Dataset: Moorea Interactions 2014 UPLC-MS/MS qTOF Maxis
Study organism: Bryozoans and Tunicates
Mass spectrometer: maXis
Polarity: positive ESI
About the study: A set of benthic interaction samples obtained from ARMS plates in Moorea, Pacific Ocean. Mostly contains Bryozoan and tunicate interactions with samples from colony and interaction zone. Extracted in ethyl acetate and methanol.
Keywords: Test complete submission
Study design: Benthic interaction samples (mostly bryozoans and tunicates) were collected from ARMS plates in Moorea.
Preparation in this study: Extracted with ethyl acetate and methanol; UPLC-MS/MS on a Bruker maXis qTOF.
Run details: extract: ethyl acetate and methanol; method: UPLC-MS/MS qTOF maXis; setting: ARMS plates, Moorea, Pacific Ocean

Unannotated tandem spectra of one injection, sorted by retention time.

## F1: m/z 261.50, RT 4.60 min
above 30% of base peak: 69.05, 109.05, 120.96, 127.43, 138.94, 152.87, 160.97, 161.05, 163.07, 163.94, 180.85, 187.01, 187.93, 197.81, 199.83, 200.82, 201.96, 205.02, 213.33, 214.09, 216.48, 222.02, 225.82, 226.80, 230.80, 232.75, 236.81, 244.81.

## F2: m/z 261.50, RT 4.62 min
above 30% of base peak: 75.42, 90.07, 107.52, 110.85, 128.98, 137.52, 144.93, 146.88, 148.93, 149.90, 161.92, 174.91, 176.80, 198.95, 200.82, 218.82, 219.06, 221.83, 230.89, 235.82, 238.81, 239.80, 244.80, 251.96, 254.83, 258.85, 259.13, 259.82.

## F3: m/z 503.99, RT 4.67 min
above 30% of base peak: 106.01, 111.32, 201.28, 224.99, 227.79, 240.00, 256.96, 281.98, 296.40, 308.74, 316.36, 336.93, 360.38, 376.37, 385.65, 393.00, 402.04, 404.64, 409.93, 427.59, 436.75, 453.19, 502.21, 503.99. 10-30%: 238.01, 315.97, 392.64, 442.90.

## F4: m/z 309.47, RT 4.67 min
above 30% of base peak: 80.76, 107.02, 143.45, 159.03, 175.89, 178.99, 187.42, 194.76, 201.45, 229.93, 230.80, 230.92, 236.02, 239.73, 247.11, 247.29, 248.97, 249.01, 263.77, 266.75, 266.83, 267.30, 268.78, 271.27, 278.84, 281.47, 281.78, 294.78.

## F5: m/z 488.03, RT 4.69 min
above 30% of base peak: 488.03. 10-30%: 323.21, 413.04, 446.62, 452.66, 470.03. below 10%: 97.97, 113.99, 143.94, 168.98, 182.01, 216.07, 223.32, 248.30, 251.03, 259.80, 270.97, 324.95, 340.08, 395.29, 410.69, 412.06, 418.83, 440.57, 454.39, 464.64, 470.10, 488.12.

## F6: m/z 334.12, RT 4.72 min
above 30% of base peak: 132.03, 146.04, 184.11, 228.11, 242.12, 272.11, 334.11. 10-30%: 114.04, 127.02, 149.47, 159.98, 170.10, 210.10, 213.81, 219.06, 232.73, 255.30, 259.76, 271.98, 273.12, 273.14, 276.76, 289.46, 290.74, 291.86, 294.75, 312.76, 316.11.

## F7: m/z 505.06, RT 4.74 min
above 30% of base peak: 505.06. below 10%: 56.44, 130.00, 140.86, 179.74, 213.88, 240.04, 280.97, 281.98, 306.73, 308.42, 336.68, 356.90, 374.64, 388.37, 399.91, 401.66, 403.38, 417.07, 419.63, 420.93, 424.99, 438.92, 480.97, 499.03, 504.71, 505.00, 505.12.

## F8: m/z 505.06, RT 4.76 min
above 30% of base peak: 505.06. 10-30%: 428.62. below 10%: 163.95, 223.45, 271.05, 280.87, 281.02, 284.73, 310.95, 312.75, 341.62, 342.85, 356.42, 360.38, 377.98, 379.68, 392.38, 392.88, 405.76, 408.94, 410.59, 414.59, 415.06, 451.60, 485.97, 486.02, 504.98, 505.17.

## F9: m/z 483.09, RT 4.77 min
above 30% of base peak: 157.99, 281.07, 337.06, 412.06, 412.09, 413.07, 446.21. 10-30%: 109.05, 117.04, 170.92, 175.04, 213.04, 221.07, 241.02, 300.23, 303.75, 306.70, 321.99, 338.07, 351.63, 360.91, 364.38, 366.91, 407.32, 425.32, 428.30, 431.07, 446.29.

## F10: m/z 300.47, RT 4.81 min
above 30% of base peak: 225.50, 230.52, 243.50, 252.50. 10-30%: 120.05, 134.98, 138.94, 175.49, 180.50, 184.85, 193.48, 202.99, 203.46, 204.01, 215.48, 230.00, 234.49, 234.52, 235.01, 236.50, 244.00, 245.49, 251.48, 253.00, 253.50, 261.50, 261.99, 284.14.

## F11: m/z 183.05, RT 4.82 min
above 30% of base peak: 97.94, 100.02, 101.90, 104.88, 106.43, 106.91, 116.87, 116.98, 125.91, 133.91, 134.87, 138.90, 142.91, 156.88, 164.88, 177.79. 10-30%: 105.44, 106.56, 120.88, 124.91, 155.95, 174.89, 180.81. below 10%: 63.57.

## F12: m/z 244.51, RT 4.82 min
above 30% of base peak: 129.97, 135.01, 137.00, 138.96, 140.97, 142.97, 151.88, 166.49, 166.94, 166.98, 184.94, 186.99, 194.86, 196.82, 199.52, 208.94, 212.52, 213.05, 218.54, 221.54, 222.53, 228.11, 239.01, 244.14. 10-30%: 93.00, 185.95, 204.51, 229.97.

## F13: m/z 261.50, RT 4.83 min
above 30% of base peak: 136.05, 182.00, 198.48, 221.51, 221.99, 222.50, 230.46, 230.51, 243.50, 252.50. 10-30%: 136.49, 153.99, 167.50, 173.98, 175.00, 183.36, 187.01, 189.48, 203.51, 212.53, 213.50, 213.52, 216.06, 235.03, 244.00, 244.50, 245.80, 253.01.

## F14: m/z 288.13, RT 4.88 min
above 30% of base peak: 72.66, 95.04, 98.92, 106.03, 140.97, 143.01, 152.51, 168.83, 171.35, 190.97, 197.64, 198.50, 202.96, 212.04, 216.84, 221.67, 222.53, 222.86, 223.02, 224.78, 228.89, 233.95, 239.39, 240.80, 242.12, 246.80, 262.82, 288.13.

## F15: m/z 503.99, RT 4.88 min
above 30% of base peak: 99.45, 110.50, 348.74, 503.99, 504.02. 10-30%: 99.03, 157.01, 183.02, 199.04, 204.82, 221.66, 253.99, 270.94, 278.61, 295.99, 327.47, 335.72, 351.93, 361.70, 368.69, 381.00, 392.62, 412.07, 424.92, 428.63, 434.99, 436.86, 486.00.

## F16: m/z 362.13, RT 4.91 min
above 30% of base peak: 57.25, 132.03, 142.50, 146.04, 151.39, 191.96, 216.93, 228.11, 230.79, 239.90, 249.01, 270.27, 300.77, 301.13, 307.97, 315.68, 317.62, 318.07, 362.13. 10-30%: 113.92, 146.00, 174.94, 183.97, 196.11, 255.80, 271.02, 300.13, 316.96.

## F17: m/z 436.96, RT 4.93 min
above 30% of base peak: 436.96. 10-30%: 142.89, 146.90, 154.99, 163.97, 174.02, 182.97, 195.90, 235.01, 237.09, 248.03, 253.37, 255.82, 256.08, 285.71, 290.74, 315.68, 316.75, 318.80, 340.61, 342.70, 349.22, 378.83, 396.63, 401.91, 403.16, 414.61, 417.63.

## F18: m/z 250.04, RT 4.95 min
above 30% of base peak: 120.96, 121.04, 128.98, 148.87, 166.24, 170.97, 174.89, 178.90, 180.95, 184.88, 198.82, 199.35, 200.84, 200.95, 201.35, 206.87, 216.82, 219.98, 222.82, 224.88, 224.98, 229.98, 230.79, 230.97, 231.00, 234.82, 237.02. 10-30%: 201.98.

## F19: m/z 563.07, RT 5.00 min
above 30% of base peak: 563.07. 10-30%: 175.05, 211.98, 228.87, 250.03, 278.60, 296.00, 327.88, 383.64, 386.65, 410.06, 413.79, 428.61, 446.60, 448.65, 460.58, 489.13, 509.26, 530.59, 563.01. below 10%: 146.90, 173.59, 176.84, 200.93, 319.03, 322.10, 470.54, 471.78.

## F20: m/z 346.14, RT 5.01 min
above 30% of base peak: 100.99, 102.04, 124.43, 168.95, 172.81, 177.91, 187.33, 222.86, 235.91, 243.76, 246.79, 252.22, 259.00, 260.48, 263.02, 274.77, 276.75, 278.95, 284.14, 285.15, 291.93, 313.70, 329.15, 343.81, 346.14. 10-30%: 186.97, 200.78, 203.98.

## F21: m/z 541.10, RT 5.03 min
above 30% of base peak: 67.71, 78.02, 117.03, 139.57, 143.98, 183.97, 226.83, 256.32, 286.36, 296.11, 315.03, 321.28, 358.17, 361.07, 368.26, 368.69, 369.67, 374.14, 404.26, 410.63, 428.64, 442.24, 447.10, 448.63, 451.25, 464.88, 483.89, 498.22.

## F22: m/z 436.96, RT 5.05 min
above 30% of base peak: 208.49, 376.66, 436.95. 10-30%: 116.01, 147.04, 171.72, 236.91, 275.88, 284.00, 300.74, 303.95, 308.04, 313.38, 317.00, 320.69, 325.11, 326.12, 332.02, 338.72, 339.89, 347.67, 355.74, 374.99, 380.66, 381.15, 420.60, 431.55, 437.00.

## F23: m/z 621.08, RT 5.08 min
above 30% of base peak: 107.02, 116.50, 135.05, 213.01, 352.94, 363.16, 385.88, 388.63, 389.95, 390.01, 431.97, 439.05, 450.59, 461.03, 479.72, 484.66, 486.09, 489.91, 492.52, 523.51, 526.43, 533.95, 549.53, 557.67, 583.50, 604.22, 620.99, 621.08.

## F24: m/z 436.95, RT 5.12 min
above 30% of base peak: 149.06, 182.09, 282.03, 335.67, 349.82, 436.95. 10-30%: 58.14, 112.86, 157.97, 180.87, 252.02, 253.05, 256.76, 266.84, 267.95, 301.00, 303.97, 325.11, 330.03, 348.87, 361.92, 372.63, 380.94, 382.65, 394.65, 395.00, 409.63, 434.63.

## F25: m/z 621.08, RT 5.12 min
above 30% of base peak: 48.43, 56.65, 96.98, 107.91, 129.02, 201.96, 202.07, 209.01, 253.93, 296.95, 308.74, 326.35, 340.11, 359.07, 364.94, 389.57, 395.93, 411.73, 414.60, 418.64, 445.86, 455.85, 483.56, 497.52, 545.91, 582.08, 586.54, 621.08.

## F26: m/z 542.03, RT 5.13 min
above 30% of base peak: 118.04, 164.83, 183.98, 203.03, 339.31, 386.26, 425.55, 542.04. 10-30%: 110.97, 150.89, 168.88, 291.27, 296.10, 320.25, 340.10, 357.72, 365.75, 369.69, 395.27, 404.25, 409.64, 413.61, 432.24, 442.24, 444.95, 464.61, 466.54, 537.92.

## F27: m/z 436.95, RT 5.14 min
above 30% of base peak: 436.96. 10-30%: 121.96, 168.94, 192.86, 196.96, 200.89, 209.84, 254.81, 265.70, 282.18, 288.83, 289.01, 302.96, 314.66, 315.17, 321.77, 323.03, 325.98, 326.42, 336.70, 351.29, 357.67, 361.69, 366.98, 372.12, 373.15, 408.92, 437.12.

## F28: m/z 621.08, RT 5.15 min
above 30% of base peak: 197.02, 199.88, 203.06, 207.97, 241.44, 328.95, 340.10, 341.07, 361.07, 380.94, 385.71, 405.58, 405.70, 435.64, 436.97, 449.87, 452.98, 474.54, 479.93, 486.56, 487.58, 498.96, 551.58, 561.61, 582.05, 601.96, 621.08, 621.14.

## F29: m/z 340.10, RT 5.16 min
above 30% of base peak: 66.89, 85.26, 87.55, 105.02, 148.93, 157.02, 166.27, 167.15, 192.38, 202.95, 219.79, 229.97, 239.25, 242.78, 253.97, 254.75, 279.75, 288.78, 294.02, 307.73, 317.74, 322.61, 324.78, 326.07, 335.90, 340.10. 10-30%: 167.22, 167.41.

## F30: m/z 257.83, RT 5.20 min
above 30% of base peak: 123.48, 135.95, 138.93, 159.01, 177.89, 182.81, 183.00, 193.39, 194.80, 198.81, 200.80, 201.72, 201.81, 216.81, 217.82, 218.82, 234.81, 234.84, 235.82, 236.82, 252.81, 255.81, 256.13. 10-30%: 93.26, 189.94, 196.99, 216.85, 220.81.

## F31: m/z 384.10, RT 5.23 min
above 30% of base peak: 181.99, 191.97, 196.78, 214.80, 281.74, 299.47, 301.49, 335.70, 337.70, 384.10. 10-30%: 105.01, 127.00, 128.85, 187.92, 199.38, 201.98, 229.92, 260.77, 271.00, 273.01, 282.73, 289.02, 308.91, 318.96, 331.22, 333.07, 346.70, 364.08.

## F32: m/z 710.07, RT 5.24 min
above 30% of base peak: 436.95, 437.96. 10-30%: 454.59. below 10%: 107.90, 121.00, 134.93, 168.51, 198.04, 228.86, 276.80, 280.84, 282.99, 288.78, 297.11, 299.89, 435.02, 436.78, 438.71, 438.95, 439.07, 509.55, 544.59, 566.55, 605.98, 668.44, 678.87, 709.95, 710.09.

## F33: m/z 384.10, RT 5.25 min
above 30% of base peak: 180.85, 238.85, 304.32, 384.10. 10-30%: 113.93, 141.98, 172.91, 184.02, 191.95, 199.99, 203.80, 203.91, 222.90, 253.84, 257.04, 282.99, 290.45, 294.95, 296.20, 299.41, 299.79, 300.24, 301.97, 324.12, 326.44, 329.72, 338.99, 383.96.

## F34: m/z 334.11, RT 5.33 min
above 30% of base peak: 242.12, 286.12. 10-30%: 61.08, 104.01, 118.86, 132.03, 148.01, 148.42, 152.87, 160.89, 161.48, 162.02, 174.75, 185.80, 196.81, 219.81, 228.11, 230.80, 259.72, 270.13, 276.76, 286.78, 287.12, 294.76, 300.74, 316.10, 332.21, 334.11.

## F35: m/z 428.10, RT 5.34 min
above 30% of base peak: 428.10. 10-30%: 95.03, 105.22, 109.04, 205.01, 209.03, 232.95, 244.13, 261.77, 263.04, 268.74, 276.75, 282.69, 287.03, 289.91, 290.25, 301.01, 304.69, 313.13, 314.91, 316.73, 325.11, 329.72, 334.69, 349.39, 384.64, 396.07, 428.14.

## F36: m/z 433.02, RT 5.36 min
above 30% of base peak: 116.99, 119.02, 133.00, 136.97, 157.01, 164.07, 199.04, 207.11, 221.91, 265.01, 279.76, 286.86, 302.76, 302.98, 308.74, 313.03, 318.83, 321.03, 327.15, 332.69, 339.68, 345.68, 350.18, 353.11, 378.37, 398.63, 410.60, 433.02.

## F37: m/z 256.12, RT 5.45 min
above 30% of base peak: 137.00, 154.95, 171.97, 198.82, 218.82, 234.82, 235.82, 252.81, 256.12, 256.18. 10-30%: 91.01, 103.04, 116.90, 117.19, 118.35, 119.02, 152.86, 158.01, 172.48, 176.95, 177.06, 194.80, 198.72, 199.82, 216.46, 216.81, 221.81, 253.82.

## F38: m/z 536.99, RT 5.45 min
above 30% of base peak: 146.92, 170.92, 249.04, 302.89, 335.07, 343.00, 343.78, 344.67, 344.72, 350.72, 368.27, 381.11, 386.09, 415.00, 421.08, 423.01, 428.63, 437.94, 439.08, 440.08, 441.10, 456.45, 457.08, 459.08, 470.06, 478.96, 480.96, 519.49.

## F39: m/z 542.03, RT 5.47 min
above 30% of base peak: 183.97. 10-30%: 124.93, 163.37, 223.92, 242.39, 246.07, 292.73, 313.07, 338.72, 339.31, 348.30, 350.78, 365.12, 386.28, 388.69, 391.40, 392.80, 395.27, 414.90, 423.32, 442.24, 462.50, 482.51. below 10%: 151.13, 185.98, 210.07, 271.95, 466.99.

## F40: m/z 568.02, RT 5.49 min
above 30% of base peak: 81.38, 131.01, 157.01, 183.97, 191.44, 368.67, 391.65, 428.10, 447.28, 503.01, 529.88. 10-30%: 104.05, 109.05, 146.64, 146.97, 161.01, 173.00, 184.97, 216.00, 221.03, 275.13, 360.68, 388.08, 399.04, 436.97, 437.58, 469.09, 506.99.

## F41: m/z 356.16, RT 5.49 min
above 30% of base peak: 97.98, 102.04, 154.84, 191.97, 196.37, 212.12, 245.80, 251.77, 260.78, 287.00, 291.25, 310.81, 319.76, 336.14, 354.10, 354.15, 356.16. 10-30%: 69.17, 168.98, 170.91, 192.04, 214.82, 224.79, 251.99, 274.70, 338.15, 338.65, 350.65.

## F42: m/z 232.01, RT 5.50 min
above 30% of base peak: 65.04, 81.05, 104.15, 112.18, 116.87, 119.02, 147.84, 148.03, 149.01, 149.03, 152.87, 158.29, 159.99, 168.84, 174.83, 187.97, 188.97, 189.76, 194.81, 198.81, 202.98, 203.81, 203.99, 204.99, 212.81, 214.02, 232.00. 10-30%: 215.98.

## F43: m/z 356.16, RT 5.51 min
above 30% of base peak: 69.37, 87.79, 106.03, 140.99, 148.26, 158.88, 173.99, 194.81, 212.80, 214.80, 230.80, 238.46, 246.89, 261.79, 265.28, 266.80, 272.90, 275.96, 283.73, 299.98, 303.51, 338.17, 356.16. 10-30%: 89.32, 145.84, 230.97, 235.80, 271.81.

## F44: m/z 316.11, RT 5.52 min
above 30% of base peak: 256.12, 316.15. 10-30%: 102.04, 106.03, 109.01, 118.38, 132.03, 134.87, 136.87, 148.98, 159.00, 164.86, 165.30, 194.82, 199.82, 205.02, 210.52, 210.76, 226.12, 240.26, 245.78, 254.14, 254.77, 256.09, 270.13, 272.15, 278.76, 299.73.

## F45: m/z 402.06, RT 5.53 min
above 30% of base peak: 173.98, 230.01. 10-30%: 52.49, 52.61, 98.01, 102.00, 136.85, 161.87, 172.04, 174.98, 177.96, 212.12, 230.05, 231.98, 254.39, 272.86, 283.40, 283.75, 286.04, 290.00, 297.73, 319.10, 329.14, 338.16, 343.08, 348.69, 381.14, 400.16.

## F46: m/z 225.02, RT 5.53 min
above 30% of base peak: 57.22, 61.47, 70.50, 89.28, 101.90, 114.08, 122.01, 138.89, 140.89, 140.92, 142.93, 152.87, 155.36, 156.88, 164.83, 166.87, 174.91, 205.91. 10-30%: 87.89, 92.84, 120.89, 122.03, 122.89, 144.94, 150.93, 174.89, 178.88, 191.04.

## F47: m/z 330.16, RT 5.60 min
above 30% of base peak: 94.62, 106.03, 144.96, 232.80, 246.43, 252.76, 269.80, 314.77, 330.15. 10-30%: 46.32, 102.01, 102.04, 109.01, 137.82, 146.92, 190.99, 224.95, 228.10, 232.95, 247.82, 253.79, 256.00, 256.81, 263.74, 270.13, 298.16, 302.81, 312.15.

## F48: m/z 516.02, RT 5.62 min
above 30% of base peak: 183.97. 10-30%: 104.06, 110.79, 125.06, 134.98, 146.90, 206.98, 240.92, 290.04, 360.19, 382.87, 421.02, 479.94, 480.57, 516.05. below 10%: 71.50, 139.88, 174.95, 184.97, 225.01, 238.96, 253.01, 342.65, 345.90, 386.62, 452.91, 454.94, 476.00.

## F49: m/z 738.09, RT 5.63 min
above 30% of base peak: 436.96. 10-30%: 86.97, 190.76, 372.67, 406.58, 411.49, 437.95, 438.96, 447.61, 452.92. below 10%: 135.04, 183.98, 263.99, 287.78, 352.14, 368.11, 378.07, 423.91, 495.51, 520.87, 606.35, 616.38, 642.87, 650.85, 652.38, 674.46, 696.05, 738.15.

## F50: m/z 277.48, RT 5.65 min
above 30% of base peak: 82.77, 95.00, 116.87, 124.60, 129.45, 132.45, 137.92, 138.45, 138.93, 147.46, 152.87, 170.45, 180.84, 180.98, 182.54, 197.91, 209.02, 224.00, 232.98, 233.90, 234.72, 234.83, 236.32, 239.81, 239.84, 243.80, 258.81, 274.98.

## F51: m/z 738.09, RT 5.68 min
above 30% of base peak: 436.95, 437.95. 10-30%: 116.80, 163.92, 276.13, 319.03, 368.12, 378.12, 379.21, 436.91, 437.04, 438.96, 444.89, 479.97, 608.42, 678.91, 738.11. below 10%: 104.64, 146.02, 260.89, 324.10, 432.85, 482.60, 485.88, 486.90, 586.91, 607.30, 624.80.
